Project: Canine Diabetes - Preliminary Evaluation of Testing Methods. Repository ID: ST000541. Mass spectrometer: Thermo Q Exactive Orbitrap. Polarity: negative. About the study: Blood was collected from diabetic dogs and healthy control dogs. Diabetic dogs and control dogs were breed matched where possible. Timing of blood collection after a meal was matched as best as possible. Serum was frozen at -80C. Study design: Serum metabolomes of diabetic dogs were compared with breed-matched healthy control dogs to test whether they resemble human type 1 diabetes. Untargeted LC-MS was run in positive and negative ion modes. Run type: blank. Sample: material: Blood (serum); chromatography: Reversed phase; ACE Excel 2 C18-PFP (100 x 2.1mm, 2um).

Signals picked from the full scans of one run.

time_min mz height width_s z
8.56 173.0818 3.2e6 3 1
8.56 212.9791 7.2e5 5 1
8.56 195.0637 3.7e5 2 1
8.56 168.9893 7.0e5 5 1
8.63 209.0454 3.3e5 2 1
8.71 361.2231 6.4e5 3 1
8.75 171.0663 8.0e5 5 1
8.82 174.9560 4.7e6 217 -
8.88 261.1342 3.5e5 2 1
9.01 361.2231 7.4e5 5 1
9.03 164.9272 5.8e5 88 -
9.04 242.9433 6.2e5 88 -
9.19 319.1298 7.6e5 2 1
9.22 209.0794 7.9e5 2 1
9.23 187.0975 6.9e6 2 1
9.45 214.1448 3.4e5 2 1
9.53 106.0409 4.0e5 1 1
9.57 88.9877 4.4e5 1 -
9.68 88.9877 4.7e5 4 -
9.68 106.0409 5.3e5 4 1
9.72 190.9284 6.0e5 141 -
9.72 146.9386 4.1e5 142 -
9.75 88.9877 8.1e5 3 -
9.75 83.0246 7.9e5 3 1
9.85 201.1132 1.2e6 2 1
9.90 102.9566 6.0e5 87 -
9.96 347.1246 4.0e5 3 1
9.97 141.0495 4.1e6 3 1
9.98 140.0429 3.4e5 2 -
9.98 137.0244 6.6e5 2 1
9.99 410.0766 7.7e5 3 1
10.00 206.0458 1.0e8 2 1
10.00 280.1189 8.9e7 2 1
10.00 561.2451 1.4e7 2 1
10.00 583.2270 6.8e6 2 1
10.00 348.1063 4.2e6 4 -
10.00 163.0401 2.3e6 2 1
10.00 119.0502 2.1e6 2 1
10.00 107.0496 4.7e5 2 1
10.00 326.1246 4.7e5 2 1
